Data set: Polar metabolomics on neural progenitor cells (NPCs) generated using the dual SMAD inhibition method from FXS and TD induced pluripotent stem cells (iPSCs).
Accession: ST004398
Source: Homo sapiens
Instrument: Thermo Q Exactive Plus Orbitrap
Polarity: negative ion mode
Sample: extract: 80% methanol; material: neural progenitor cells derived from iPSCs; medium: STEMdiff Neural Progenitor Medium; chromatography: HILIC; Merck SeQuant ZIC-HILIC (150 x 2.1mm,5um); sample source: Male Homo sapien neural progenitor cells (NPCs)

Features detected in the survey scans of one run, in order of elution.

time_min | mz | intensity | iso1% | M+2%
0.08 | 106.043 | 3.2e5 | - | -
0.11 | 108.008 | 1.7e5 | - | -
0.11 | 153.041 | 1.6e5 | - | -
0.11 | 80.024 | 1.5e5 | - | -
0.11 | 96.019 | 1.5e5 | - | -
0.11 | 131.009 | 1.5e5 | - | -
0.13 | 101.982 | 1.9e5 | - | -
0.13 | 179.093 | 1.5e5 | - | -
0.13 | 204.052 | 1.4e5 | - | -
0.18 | 117.020 | 6.6e5 | - | -
0.18 | 142.061 | 1.4e5 | - | -
0.18 | 209.067 | 1.4e5 | - | -
0.18 | 163.025 | 1.3e5 | - | -
0.20 | 141.020 | 1.7e5 | - | -
0.37 | 181.072 | 1.2e5 | - | -
0.49 | 117.020 | 9.7e5 | - | -
0.49 | 115.014 | 7.5e5 | - | -
0.49 | 109.003 | 5.8e5 | - | -
0.49 | 85.003 | 4.9e5 | - | -
0.49 | 118.003 | 4.9e5 | - | -
0.49 | 181.072 | 2.5e5 | - | -
0.49 | 101.982 | 2.4e5 | - | -
0.49 | 163.025 | 2.3e5 | - | -
0.49 | 96.032 | 2.2e5 | - | -
0.49 | 175.098 | 2.2e5 | - | -
0.49 | 126.066 | 2.1e5 | - | -
0.49 | 199.081 | 1.9e5 | - | -
0.49 | 142.061 | 1.9e5 | - | -
0.49 | 199.098 | 1.8e5 | - | -
0.49 | 215.105 | 1.7e5 | - | -
0.49 | 209.067 | 1.7e5 | - | -
0.49 | 162.041 | 1.7e5 | - | -
0.49 | 109.051 | 1.7e5 | - | -
0.49 | 151.025 | 1.7e5 | - | -
0.49 | 129.045 | 1.6e5 | - | -
0.49 | 185.057 | 1.6e5 | - | -
0.49 | 178.081 | 1.6e5 | - | -
0.49 | 145.015 | 1.5e5 | - | -
0.49 | 186.041 | 1.5e5 | - | -
0.49 | 195.067 | 1.5e5 | - | -
0.49 | 148.014 | 1.5e5 | - | -
0.49 | 188.082 | 1.3e5 | - | -
0.49 | 110.036 | 1.3e5 | - | -
0.49 | 163.050 | 1.3e5 | - | -
0.66 | 83.032 | 3.0e5 | - | -
0.66 | 107.049 | 2.8e5 | - | -
0.66 | 129.029 | 2.4e5 | - | -
0.66 | 197.057 | 1.6e5 | - | -
0.66 | 101.034 | 1.6e5 | - | -
0.66 | 169.061 | 1.3e5 | - | -
0.68 | 117.019 | 9.2e5 | - | -
0.68 | 115.014 | 6.5e5 | - | -
0.68 | 132.029 | 3.8e5 | - | -
0.68 | 85.003 | 2.9e5 | - | -
0.68 | 134.046 | 2.7e5 | - | -
0.68 | 120.032 | 1.8e5 | - | -
0.68 | 190.081 | 1.7e5 | - | -
0.68 | 151.025 | 1.5e5 | - | -
0.71 | 100.998 | 1.1e6 | - | -
0.71 | 109.003 | 4.7e5 | - | -
0.71 | 164.057 | 3.0e5 | - | -
0.71 | 101.982 | 2.3e5 | - | -
0.71 | 174.086 | 2.1e5 | - | -
0.71 | 204.052 | 2.1e5 | - | -
0.71 | 109.051 | 2.1e5 | - | -
0.71 | 166.025 | 1.9e5 | - | -
0.71 | 156.040 | 1.9e5 | - | -
0.71 | 96.019 | 1.7e5 | - | -
0.71 | 102.018 | 1.6e5 | - | -
0.71 | 108.008 | 1.6e5 | - | -
0.71 | 153.041 | 1.5e5 | - | -
0.71 | 203.068 | 1.5e5 | - | -
0.80 | 117.019 | 9.1e5 | - | -
0.80 | 146.046 | 2.8e5 | - | -
0.80 | 134.046 | 2.7e5 | - | -
0.80 | 220.083 | 2.5e5 | - | -
0.80 | 192.077 | 2.2e5 | - | -
0.80 | 189.089 | 2.1e5 | - | -
0.80 | 148.014 | 1.8e5 | - | -
0.80 | 175.098 | 1.8e5 | - | -
0.80 | 162.041 | 1.6e5 | - | -
0.80 | 122.024 | 1.6e5 | - | -
0.80 | 80.024 | 1.6e5 | - | -
0.80 | 130.050 | 1.5e5 | - | -
0.80 | 147.075 | 1.4e5 | - | -
0.80 | 178.025 | 1.3e5 | - | -
0.83 | 148.070 | 1.9e5 | - | -
0.83 | 142.061 | 1.8e5 | - | -
0.83 | 209.067 | 1.8e5 | - | -
0.83 | 179.093 | 1.8e5 | - | -
0.83 | 134.059 | 1.6e5 | - | -
0.83 | 171.030 | 1.6e5 | - | -
0.83 | 129.045 | 1.3e5 | - | -
0.87 | 215.104 | 1.7e5 | - | -
0.87 | 170.071 | 1.6e5 | - | -
0.87 | 145.059 | 1.4e5 | - | -
0.90 | 106.044 | 3.6e5 | - | -
0.90 | 107.049 | 3.0e5 | - | -
0.90 | 163.025 | 1.6e5 | - | -
0.90 | 186.066 | 1.6e5 | - | -
0.95 | 106.048 | 3.7e5 | - | -
0.95 | 106.036 | 3.1e5 | - | -
0.95 | 127.014 | 2.5e5 | - | -
0.95 | 123.038 | 2.5e5 | - | -
0.95 | 195.052 | 2.4e5 | - | -
0.95 | 176.065 | 2.3e5 | - | -
0.95 | 154.025 | 2.2e5 | - | -
0.95 | 110.071 | 2.1e5 | - | -
0.95 | 103.029 | 2.0e5 | - | -
0.95 | 197.057 | 2.0e5 | - | -
0.95 | 201.041 | 1.9e5 | - | -
0.95 | 82.048 | 1.9e5 | - | -
0.95 | 160.087 | 1.7e5 | - | -
0.95 | 188.082 | 1.7e5 | - | -
0.95 | 151.014 | 1.7e5 | - | -
0.95 | 163.050 | 1.5e5 | - | -
0.95 | 169.061 | 1.4e5 | - | -
0.95 | 192.052 | 1.4e5 | - | -
0.95 | 174.049 | 1.4e5 | - | -
0.95 | 196.072 | 1.4e5 | - | -
0.95 | 126.055 | 1.3e5 | - | -
0.95 | 106.004 | 1.3e5 | - | -
0.97 | 109.051 | 1.3e5 | - | -
0.99 | 96.968 | 1.4e5 | - | -
1.07 | 110.035 | 1.0e6 | - | -
1.11 | 106.036 | 3.0e5 | - | -
1.14 | 117.019 | 6.2e5 | - | -
1.14 | 154.025 | 1.7e5 | - | -
1.14 | 204.052 | 1.5e5 | - | -
1.14 | 166.025 | 1.5e5 | - | -
1.14 | 175.025 | 1.5e5 | - | -
1.14 | 153.041 | 1.4e5 | - | -
1.14 | 190.081 | 1.4e5 | - | -
1.14 | 145.059 | 1.3e5 | - | -
1.14 | 142.061 | 1.3e5 | - | -
1.16 | 182.963 | 1.6e5 | - | -
1.19 | 107.049 | 2.8e5 | - | -
1.19 | 106.036 | 2.5e5 | - | -
1.21 | 119.043 | 1.6e5 | - | -
1.21 | 160.087 | 1.3e5 | - | -
1.23 | 117.020 | 5.5e5 | - | -
1.23 | 106.048 | 2.3e5 | - | -
1.23 | 106.043 | 2.2e5 | - | -
1.26 | 134.046 | 2.3e5 | - | -
1.26 | 153.066 | 1.6e5 | - | -
1.31 | 96.968 | 1.5e5 | - | -
1.40 | 106.036 | 2.2e5 | - | -
1.43 | 115.002 | 1.8e5 | - | -
1.45 | 117.019 | 5.0e5 | - | -
1.45 | 197.057 | 1.5e5 | - | -
1.47 | 106.036 | 2.1e5 | - | -
1.47 | 204.052 | 1.3e5 | - | -
1.50 | 122.032 | 1.7e5 | - | -
1.52 | 164.057 | 1.8e5 | - | -
1.55 | 117.019 | 5.5e5 | - | -
1.55 | 192.088 | 1.5e5 | - | -
1.55 | 143.070 | 1.3e5 | - | -
1.55 | 101.982 | 1.3e5 | - | -
1.59 | 130.086 | 1.8e5 | - | -
1.59 | 220.101 | 1.7e5 | - | -
1.59 | 102.055 | 1.6e5 | - | -
1.59 | 91.039 | 1.4e5 | - | -
1.59 | 80.010 | 1.3e5 | - | -
1.62 | 162.959 | 2.0e5 | - | -
1.67 | 106.036 | 2.5e5 | - | -
1.67 | 215.057 | 1.7e5 | - | -
1.74 | 170.996 | 1.6e5 | - | -
1.74 | 190.081 | 1.5e5 | - | -
1.74 | 160.087 | 1.4e5 | - | -
1.76 | 207.052 | 1.4e5 | - | -
1.76 | 82.048 | 1.3e5 | - | -
1.76 | 120.032 | 1.3e5 | - | -
1.79 | 129.029 | 1.7e5 | - | -
1.79 | 197.057 | 1.7e5 | - | -
1.79 | 96.976 | 1.6e5 | - | -
1.79 | 124.039 | 1.5e5 | - | -
1.79 | 179.093 | 1.3e5 | - | -
1.79 | 174.030 | 1.3e5 | - | -
1.79 | 112.998 | 1.3e5 | - | -
1.81 | 747.519 | 9.1e5 | - | -
1.81 | 745.504 | 5.3e5 | 47 | -
1.81 | 771.518 | 4.5e5 | - | -
1.81 | 799.551 | 2.2e5 | - | -
1.81 | 148.070 | 1.6e5 | - | -
1.83 | 812.545 | 3.5e5 | 54 | -
1.86 | 885.551 | 1.1e6 | 56 | -
1.86 | 887.566 | 1.1e6 | 49 | 24
1.86 | 393.769 | 4.6e5 | 23 | -
1.86 | 883.536 | 4.0e5 | 43 | -
1.86 | 859.535 | 3.3e5 | - | -
1.86 | 784.515 | 3.0e5 | - | -
1.86 | 814.561 | 2.5e5 | - | -
1.86 | 758.498 | 2.4e5 | - | -
1.86 | 772.522 | 2.1e5 | - | -
1.86 | 379.753 | 1.9e5 | 35 | -
1.86 | 835.535 | 1.4e5 | - | -
1.86 | 473.283 | 1.3e5 | 30 | -
1.86 | 485.283 | 3.6e5 | 36 | -
1.88 | 760.514 | 5.4e5 | 50 | -
1.88 | 748.526 | 5.1e5 | 39 | -
1.88 | 429.374 | 4.3e5 | - | -
1.88 | 134.046 | 2.5e5 | - | -
1.88 | 833.519 | 1.9e5 | - | -
1.88 | 405.769 | 1.7e5 | - | -
1.88 | 764.524 | 1.6e5 | - | -
1.88 | 96.019 | 1.5e5 | - | -
1.89 | 394.270 | 2.1e5 | 50 | -
1.91 | 392.761 | 8.0e5 | 52 | -
1.91 | 722.514 | 2.2e5 | - | -
1.91 | 171.102 | 1.5e5 | - | -
1.91 | 430.377 | 1.5e5 | - | -
1.93 | 281.249 | 8.7e5 | 19 | 2
1.93 | 714.509 | 8.1e5 | 46 | -
1.93 | 740.525 | 7.5e5 | 43 | -
1.93 | 750.545 | 4.6e5 | 33 | -
1.93 | 388.155 | 2.8e5 | - | -
1.93 | 269.131 | 2.1e5 | 21 | -
1.93 | 596.335 | 1.4e5 | 43 | -
1.95 | 844.572 | 4.0e5 | - | -
1.95 | 716.524 | 3.8e5 | 44 | -
1.95 | 724.530 | 3.4e5 | - | -
1.95 | 447.134 | 3.4e5 | 19 | -
1.95 | 698.514 | 3.1e5 | - | -
1.95 | 106.043 | 2.7e5 | - | -
1.95 | 154.025 | 2.5e5 | - | -
1.95 | 790.524 | 2.2e5 | - | -
1.95 | 253.217 | 2.1e5 | 15 | 14
1.95 | 267.197 | 1.7e5 | - | -
1.95 | 279.233 | 1.3e5 | - | -
1.96 | 536.505 | 2.2e5 | - | -
1.96 | 509.289 | 1.3e5 | - | -
1.98 | 101.982 | 3.3e5 | - | -
1.98 | 269.212 | 2.8e5 | - | -
1.98 | 764.509 | 2.0e5 | - | -
1.98 | 215.057 | 1.9e5 | - | -
1.98 | 134.054 | 1.8e5 | - | -
1.98 | 192.088 | 1.8e5 | - | -
1.98 | 110.071 | 1.7e5 | - | -
1.98 | 156.040 | 1.6e5 | - | -
1.98 | 297.243 | 1.6e5 | - | -
1.98 | 238.073 | 1.6e5 | - | -
1.98 | 195.052 | 1.4e5 | - | -
1.98 | 804.577 | 1.4e5 | - | -
1.98 | 671.466 | 3.7e5 | 42 | -
1.98 | 645.450 | 3.4e5 | 44 | -
1.98 | 236.096 | 3.2e5 | 25 | -
1.98 | 672.498 | 1.3e5 | - | -
2.00 | 271.155 | 2.5e5 | - | -
2.00 | 274.048 | 2.4e5 | - | -
2.00 | 845.574 | 2.4e5 | - | -
2.00 | 131.060 | 1.6e5 | - | -
2.00 | 170.071 | 1.5e5 | - | -
2.00 | 279.124 | 1.4e5 | - | -
2.02 | 205.159 | 9.4e5 | - | -
2.02 | 221.154 | 7.9e5 | 18 | -
2.02 | 199.170 | 5.8e5 | - | -
2.02 | 244.137 | 2.9e5 | 14 | -
2.02 | 239.059 | 2.8e5 | - | -
2.02 | 255.160 | 2.0e5 | - | -
2.02 | 307.155 | 1.7e5 | 16 | -
2.02 | 175.025 | 1.7e5 | - | -
2.02 | 549.104 | 1.7e5 | 31 | -
2.02 | 236.105 | 1.6e5 | - | -
2.02 | 103.029 | 1.5e5 | - | -
2.02 | 295.155 | 1.4e5 | - | -
2.02 | 251.165 | 1.3e5 | - | -
2.03 | 411.239 | 7.8e5 | 24 | -
2.03 | 269.139 | 4.6e5 | 12 | -
2.03 | 263.165 | 3.1e5 | 19 | -
2.03 | 297.171 | 2.5e5 | 16 | -
2.03 | 291.160 | 1.3e5 | - | -
2.05 | 794.553 | 4.6e5 | 34 | -
2.05 | 766.525 | 4.2e5 | 49 | -
2.05 | 401.088 | 3.8e5 | 20 | -
2.05 | 106.036 | 2.9e5 | - | -
2.05 | 701.534 | 2.4e5 | - | -
2.05 | 171.102 | 1.4e5 | - | -
2.05 | 427.234 | 6.2e5 | 26 | -
2.05 | 327.181 | 4.5e5 | 22 | -
2.05 | 506.289 | 2.0e5 | 29 | -
2.07 | 726.545 | 5.7e5 | 42 | -
2.07 | 673.481 | 5.6e5 | 40 | -
2.07 | 325.166 | 3.4e5 | - | -
2.07 | 362.172 | 3.2e5 | 16 | -
2.07 | 265.181 | 2.8e5 | 16 | -
2.07 | 209.154 | 1.7e5 | - | -
2.07 | 249.149 | 1.7e5 | - | -
2.07 | 283.155 | 1.4e5 | - | -
2.07 | 176.065 | 1.4e5 | - | -
2.07 | 108.027 | 1.4e5 | - | -
2.08 | 522.284 | 3.2e5 | 27 | -
2.08 | 524.300 | 2.6e5 | 29 | -
2.09 | 171.138 | 6.3e5 | - | -
2.09 | 700.529 | 5.4e5 | - | -
2.09 | 106.048 | 3.0e5 | - | -
2.09 | 197.057 | 2.0e5 | - | -
2.09 | 226.084 | 1.9e5 | - | -
2.09 | 176.093 | 1.8e5 | - | -
2.09 | 189.089 | 1.7e5 | - | -
2.09 | 192.041 | 1.4e5 | - | -
2.10 | 253.144 | 4.4e5 | 13 | -
2.10 | 597.305 | 1.7e5 | 29 | -
2.10 | 365.139 | 1.4e5 | 32 | -
2.12 | 616.472 | 5.5e5 | 39 | -
2.12 | 822.579 | 5.1e5 | - | -
2.12 | 699.496 | 3.8e5 | 47 | -
2.12 | 464.315 | 3.4e5 | - | -
2.12 | 806.592 | 2.6e5 | - | -
2.12 | 329.190 | 2.0e5 | 16 | -
2.12 | 254.031 | 1.7e5 | - | -
2.12 | 91.176 | 1.4e5 | - | -
2.12 | 462.299 | 4.7e5 | 26 | -
2.12 | 480.310 | 3.2e5 | 27 | -
2.14 | 478.294 | 8.7e5 | 26 | -
2.14 | 599.321 | 1.9e5 | - | -
2.14 | 102.055 | 1.3e5 | - | -
2.15 | 429.250 | 1.7e5 | 27 | -
2.17 | 117.020 | 1.1e6 | - | -
2.17 | 165.040 | 9.7e5 | - | -
2.17 | 132.029 | 3.1e5 | - | -
2.17 | 112.003 | 2.8e5 | - | -
2.17 | 127.014 | 2.6e5 | - | -
2.17 | 220.083 | 2.6e5 | - | -
2.17 | 849.606 | 2.5e5 | - | -
2.17 | 206.068 | 2.4e5 | - | -
2.17 | 190.081 | 2.1e5 | - | -
2.17 | 175.025 | 2.0e5 | - | -
2.17 | 221.068 | 1.9e5 | - | -
2.17 | 181.072 | 1.9e5 | - | -
2.17 | 125.054 | 1.7e5 | - | -
2.17 | 163.025 | 1.6e5 | - | -
2.17 | 256.095 | 1.5e5 | - | -
2.17 | 123.038 | 1.5e5 | - | -
2.17 | 160.087 | 1.5e5 | - | -
2.17 | 791.593 | 1.4e5 | - | -
2.17 | 224.057 | 1.4e5 | - | -
2.17 | 195.088 | 1.4e5 | - | -
2.17 | 435.252 | 1.4e5 | - | -
2.19 | 763.562 | 8.8e5 | 47 | 23
2.19 | 436.283 | 4.2e5 | 23 | -
2.19 | 452.279 | 2.1e5 | 20 | -
2.19 | 582.342 | 2.1e5 | 32 | -
2.19 | 761.418 | 2.0e5 | - | -
2.19 | 805.445 | 1.9e5 | - | -
2.19 | 221.094 | 1.5e5 | - | -
2.19 | 874.619 | 1.4e5 | - | -
2.19 | 849.471 | 1.3e5 | - | -
2.21 | 177.091 | 5.0e5 | - | -
2.21 | 409.236 | 1.6e5 | 22 | -
2.21 | 223.110 | 1.3e5 | - | -
2.22 | 556.326 | 3.4e5 | 26 | -
2.24 | 211.097 | 6.1e5 | - | -
2.24 | 752.560 | 1.6e5 | - | -
2.26 | 213.113 | 6.0e5 | - | -
2.26 | 848.600 | 4.9e5 | - | -
2.26 | 167.107 | 3.5e5 | - | -
2.28 | 106.043 | 2.6e5 | - | -
2.28 | 124.047 | 2.0e5 | - | -
2.31 | 242.176 | 4.1e5 | 12 | -
2.31 | 199.115 | 3.1e5 | - | -
2.31 | 207.052 | 1.5e5 | - | -
2.31 | 96.976 | 1.4e5 | - | -
2.31 | 134.059 | 1.4e5 | - | -
2.31 | 130.050 | 1.4e5 | - | -
2.33 | 720.898 | 2.9e5 | 71 | -
2.33 | 728.560 | 2.4e5 | - | -
2.33 | 873.671 | 2.0e5 | - | -
2.35 | 129.091 | 7.6e5 | - | -
2.35 | 171.102 | 4.4e5 | - | -
2.38 | 110.071 | 1.6e5 | - | -
2.38 | 373.150 | 1.5e5 | - | -
2.41 | 301.121 | 1.3e5 | - | -
2.43 | 285.126 | 4.8e5 | 17 | -
2.43 | 170.071 | 1.8e5 | - | -
2.43 | 130.086 | 1.8e5 | - | -
2.43 | 603.262 | 6.1e5 | 32 | -
2.43 | 333.111 | 2.5e5 | 19 | 30
2.43 | 602.266 | 1.3e5 | - | -
2.45 | 112.984 | 1.1e6 | - | -
2.45 | 213.963 | 5.8e5 | - | -
2.45 | 149.060 | 4.4e5 | - | -
2.45 | 157.086 | 3.2e5 | - | -
2.45 | 106.036 | 3.1e5 | - | -
2.45 | 220.083 | 2.1e5 | - | -
2.45 | 556.234 | 2.1e5 | - | -
2.45 | 522.192 | 2.0e5 | - | -
2.45 | 178.026 | 2.0e5 | - | -
2.45 | 415.067 | 1.9e5 | - | -
2.45 | 198.041 | 1.3e5 | - | -
2.45 | 319.116 | 2.1e5 | - | -
2.45 | 330.203 | 1.6e5 | - | -
2.45 | 313.130 | 1.6e5 | - | -
2.47 | 85.003 | 2.4e5 | - | -
2.47 | 164.057 | 2.4e5 | - | -
2.47 | 189.089 | 2.1e5 | - | -
2.47 | 156.041 | 1.9e5 | - | -
2.47 | 147.075 | 1.7e5 | - | -
2.47 | 146.024 | 1.7e5 | - | -
2.47 | 160.087 | 1.5e5 | - | -
2.47 | 156.030 | 1.3e5 | - | -
